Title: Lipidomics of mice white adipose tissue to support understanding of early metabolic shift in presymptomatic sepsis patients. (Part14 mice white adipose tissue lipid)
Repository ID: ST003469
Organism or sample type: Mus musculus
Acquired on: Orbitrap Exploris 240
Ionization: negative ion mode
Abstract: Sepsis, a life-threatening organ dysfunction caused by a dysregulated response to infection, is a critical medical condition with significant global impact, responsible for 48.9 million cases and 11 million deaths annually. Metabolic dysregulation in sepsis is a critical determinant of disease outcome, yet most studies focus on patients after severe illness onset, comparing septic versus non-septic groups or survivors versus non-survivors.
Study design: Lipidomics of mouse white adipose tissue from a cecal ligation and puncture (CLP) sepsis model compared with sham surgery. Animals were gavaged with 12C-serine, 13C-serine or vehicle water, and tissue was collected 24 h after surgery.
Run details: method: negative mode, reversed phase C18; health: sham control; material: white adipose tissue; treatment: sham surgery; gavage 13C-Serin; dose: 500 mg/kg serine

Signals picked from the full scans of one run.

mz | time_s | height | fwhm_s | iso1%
480.170 | 180 | 2.4e5 | 4 | 32
631.078 | 180 | 2.0e5 | 7 | 58
457.298 | 180 | 1.8e5 | 3 | -
502.223 | 181 | 1.4e6 | 4 | 26
473.270 | 181 | 9.7e5 | 3 | 29
505.051 | 181 | 6.3e5 | 5 | 39
393.277 | 181 | 4.5e5 | 3 | -
723.595 | 181 | 3.3e5 | 3 | -
791.123 | 181 | 2.8e5 | 5 | 73
431.032 | 181 | 2.4e5 | 5 | 45
490.199 | 181 | 1.7e5 | 3 | -
420.068 | 182 | 8.2e5 | 5 | 23
594.395 | 182 | 7.8e5 | 3 | 40
421.226 | 182 | 7.1e5 | 5 | 26
374.132 | 182 | 6.7e5 | 5 | 25
440.155 | 182 | 5.2e5 | 4 | 25
219.845 | 182 | 4.8e5 | 8 | -
436.132 | 182 | 4.7e5 | 3 | 28
476.085 | 182 | 4.6e5 | 5 | 20
215.868 | 182 | 4.4e5 | 7 | -
446.161 | 182 | 4.3e5 | 3 | 22
219.892 | 182 | 4.0e5 | 5 | -
221.889 | 182 | 3.8e5 | 5 | -
239.949 | 182 | 3.6e5 | 5 | -
255.233 | 182 | 3.6e5 | 5 | 18
221.842 | 182 | 3.3e5 | 8 | -
217.866 | 182 | 3.2e5 | 6 | -
636.338 | 182 | 2.8e5 | 3 | 34
467.190 | 182 | 2.7e5 | 6 | 24
207.837 | 182 | 2.6e5 | 7 | -
627.442 | 182 | 2.5e5 | 3 | 38
277.184 | 182 | 2.2e5 | 5 | -
414.079 | 182 | 2.0e5 | 5 | -
231.917 | 182 | 2.0e5 | 5 | -
576.118 | 182 | 1.9e5 | 5 | -
712.372 | 182 | 1.9e5 | 4 | -
291.200 | 182 | 1.9e5 | 4 | -
677.424 | 182 | 1.8e5 | 3 | 51
389.212 | 182 | 1.8e5 | 4 | -
426.103 | 182 | 1.5e6 | 4 | 25
355.158 | 182 | 9.5e5 | 5 | 29
417.207 | 182 | 4.5e5 | 4 | 23
229.920 | 182 | 3.8e5 | 5 | -
225.897 | 182 | 2.9e5 | 6 | -
610.390 | 182 | 2.7e5 | 3 | 42
656.395 | 182 | 2.0e5 | 3 | 35
450.184 | 182 | 1.9e5 | 3 | -
646.366 | 182 | 1.8e5 | 3 | -
384.161 | 183 | 4.0e5 | 7 | 34
205.840 | 184 | 2.2e5 | 8 | -
725.122 | 185 | 1.3e6 | 3 | 60
744.047 | 185 | 1.1e6 | 3 | 62
736.016 | 185 | 7.3e5 | 3 | 46
754.076 | 185 | 6.6e5 | 3 | 68
734.019 | 185 | 6.1e5 | 2 | 64
210.950 | 185 | 3.2e5 | 10 | -
256.955 | 185 | 2.5e5 | 10 | -
493.241 | 185 | 2.1e5 | 5 | -
522.136 | 186 | 6.7e5 | 3 | -
485.166 | 186 | 5.4e5 | 3 | -
505.172 | 186 | 1.6e5 | 3 | -
486.159 | 186 | 3.9e5 | 3 | 30
701.074 | 186 | 1.7e5 | 3 | -
745.118 | 187 | 1.3e6 | 4 | 67
655.068 | 187 | 9.3e5 | 3 | 53
808.572 | 188 | 1.1e6 | 5 | 41
632.181 | 188 | 5.5e5 | 6 | 33
700.169 | 188 | 3.7e5 | 6 | 34
320.886 | 188 | 2.8e5 | 7 | -
457.297 | 188 | 2.7e5 | 7 | 29
781.557 | 188 | 2.3e5 | 5 | 60
457.226 | 188 | 9.3e5 | 5 | 36
381.174 | 188 | 8.5e5 | 5 | -
235.926 | 188 | 6.9e5 | 14 | -
293.179 | 188 | 6.3e5 | 4 | 19
1470.181 | 188 | 5.7e5 | 4 | 76
440.889 | 188 | 5.1e5 | 8 | -
717.105 | 188 | 5.0e5 | 6 | 72
780.520 | 188 | 4.9e5 | 3 | -
841.489 | 188 | 4.9e5 | 3 | 85
639.557 | 188 | 4.9e5 | 3 | 38
840.489 | 188 | 4.5e5 | 3 | -
445.275 | 188 | 4.2e5 | 5 | 26
790.586 | 188 | 4.1e5 | 3 | -
739.567 | 188 | 3.9e5 | 4 | 35
523.252 | 188 | 3.8e5 | 5 | 29
772.454 | 188 | 3.6e5 | 4 | 43
248.900 | 188 | 3.5e5 | 5 | -
738.473 | 188 | 3.5e5 | 4 | 58
372.901 | 188 | 3.3e5 | 9 | -
310.931 | 188 | 3.2e5 | 8 | -
837.489 | 188 | 2.9e5 | 3 | 79
1469.181 | 188 | 2.5e5 | 3 | -
638.198 | 188 | 2.5e5 | 5 | -
541.257 | 188 | 2.4e5 | 7 | 38
429.179 | 188 | 2.1e5 | 3 | -
762.425 | 188 | 2.0e5 | 3 | -
381.231 | 188 | 2.0e5 | 4 | -
440.223 | 188 | 1.6e5 | 5 | -
226.966 | 188 | 1.6e5 | 5 | -
806.461 | 188 | 1.6e5 | 4 | 45
265.148 | 189 | 1.1e6 | 5 | 17
277.184 | 189 | 1.1e6 | 4 | 18
291.200 | 189 | 7.5e5 | 5 | 20
403.306 | 189 | 6.7e5 | 4 | 24
242.943 | 189 | 6.5e5 | 15 | 8
570.211 | 189 | 6.4e5 | 7 | 31
843.489 | 189 | 6.0e5 | 4 | 40
249.978 | 189 | 5.9e5 | 14 | 8
472.176 | 189 | 5.7e5 | 5 | 16
288.936 | 189 | 5.2e5 | 8 | 12
305.216 | 189 | 5.0e5 | 5 | 23
309.174 | 189 | 5.0e5 | 5 | -
677.138 | 189 | 4.4e5 | 4 | 20
1081.904 | 189 | 4.1e5 | 3 | 56
353.200 | 189 | 4.0e5 | 4 | -
709.520 | 189 | 4.0e5 | 5 | 44
337.205 | 189 | 3.2e5 | 4 | -
868.431 | 189 | 3.1e5 | 4 | 53
609.151 | 189 | 3.1e5 | 5 | 31
936.419 | 189 | 2.6e5 | 5 | 66
415.115 | 189 | 2.4e5 | 5 | -
541.164 | 189 | 2.3e5 | 5 | -
231.932 | 189 | 2.0e5 | 4 | -
447.063 | 189 | 1.9e5 | 10 | -
768.156 | 189 | 1.9e5 | 6 | 35
821.115 | 189 | 1.8e5 | 4 | 64
845.402 | 189 | 1.8e5 | 4 | -
913.389 | 189 | 1.6e5 | 5 | -
731.066 | 190 | 5.3e5 | 5 | 75
378.918 | 190 | 2.7e5 | 6 | -
397.226 | 190 | 2.3e5 | 4 | -
343.994 | 190 | 2.2e5 | 5 | -
540.163 | 190 | 1.9e5 | 5 | -
371.066 | 190 | 5.4e5 | 7 | 26
807.575 | 190 | 2.6e5 | 5 | -
860.461 | 190 | 2.3e5 | 5 | 79
417.112 | 190 | 1.9e5 | 5 | -
455.318 | 190 | 1.7e5 | 5 | -
810.579 | 190 | 1.6e5 | 5 | 54
492.195 | 191 | 1.1e6 | 7 | 31
442.090 | 191 | 1.0e6 | 5 | 18
597.079 | 191 | 6.1e5 | 4 | 48
299.026 | 191 | 4.2e5 | 7 | 24
857.462 | 191 | 2.4e5 | 5 | 55
443.223 | 191 | 2.3e5 | 6 | -
382.178 | 191 | 2.3e5 | 7 | -
400.147 | 191 | 1.8e5 | 3 | -
777.072 | 191 | 1.7e5 | 3 | -
486.159 | 192 | 4.4e5 | 4 | 26
452.119 | 192 | 3.7e5 | 3 | -
480.170 | 192 | 3.1e5 | 4 | 20
454.116 | 192 | 3.0e5 | 3 | -
519.104 | 192 | 2.2e5 | 4 | 42
502.101 | 192 | 2.0e5 | 3 | -
229.920 | 192 | 1.7e5 | 3 | -
357.014 | 192 | 1.6e5 | 3 | -
505.172 | 192 | 1.6e5 | 4 | -
522.135 | 192 | 6.3e5 | 4 | 23
410.176 | 192 | 2.7e5 | 6 | -
631.078 | 192 | 2.4e5 | 3 | -
665.137 | 194 | 1.5e6 | 3 | 46
684.059 | 194 | 1.3e6 | 3 | 45
676.026 | 194 | 6.5e5 | 5 | -
463.095 | 194 | 5.7e5 | 5 | -
754.076 | 194 | 5.7e5 | 3 | -
678.028 | 194 | 2.1e5 | 3 | -
567.088 | 194 | 1.2e6 | 4 | 47
1223.272 | 194 | 1.1e6 | 3 | 85
593.122 | 194 | 4.6e5 | 5 | 62
748.026 | 194 | 3.4e5 | 3 | -
699.107 | 194 | 2.7e5 | 3 | -
637.133 | 194 | 1.7e5 | 4 | -
735.995 | 195 | 1.4e6 | 3 | 59
203.087 | 195 | 8.6e5 | 5 | -
491.090 | 195 | 5.8e5 | 4 | 36
739.990 | 195 | 5.2e5 | 3 | -
203.074 | 195 | 3.2e5 | 5 | -
887.353 | 195 | 3.0e5 | 4 | 65
589.070 | 195 | 2.5e5 | 5 | -
635.059 | 195 | 2.0e5 | 4 | -
697.109 | 195 | 1.8e5 | 3 | -
598.130 | 196 | 1.1e6 | 4 | 51
668.033 | 196 | 9.8e5 | 4 | 50
693.034 | 196 | 6.7e5 | 3 | 52
1200.190 | 196 | 6.5e5 | 3 | 96
730.039 | 196 | 5.3e5 | 5 | 54
658.004 | 196 | 4.6e5 | 3 | 45
461.116 | 196 | 4.4e5 | 29 | -
694.109 | 196 | 4.0e5 | 3 | 62
906.278 | 196 | 3.8e5 | 4 | 81
623.109 | 196 | 3.0e5 | 3 | 42
697.047 | 196 | 2.6e5 | 4 | -
618.057 | 196 | 2.3e5 | 3 | -
697.974 | 196 | 2.2e5 | 3 | -
227.493 | 196 | 1.9e5 | 5 | -
294.885 | 196 | 1.8e5 | 11 | -
649.129 | 196 | 9.9e5 | 3 | 50
607.137 | 196 | 8.2e5 | 5 | 61
720.010 | 196 | 5.6e5 | 5 | 51
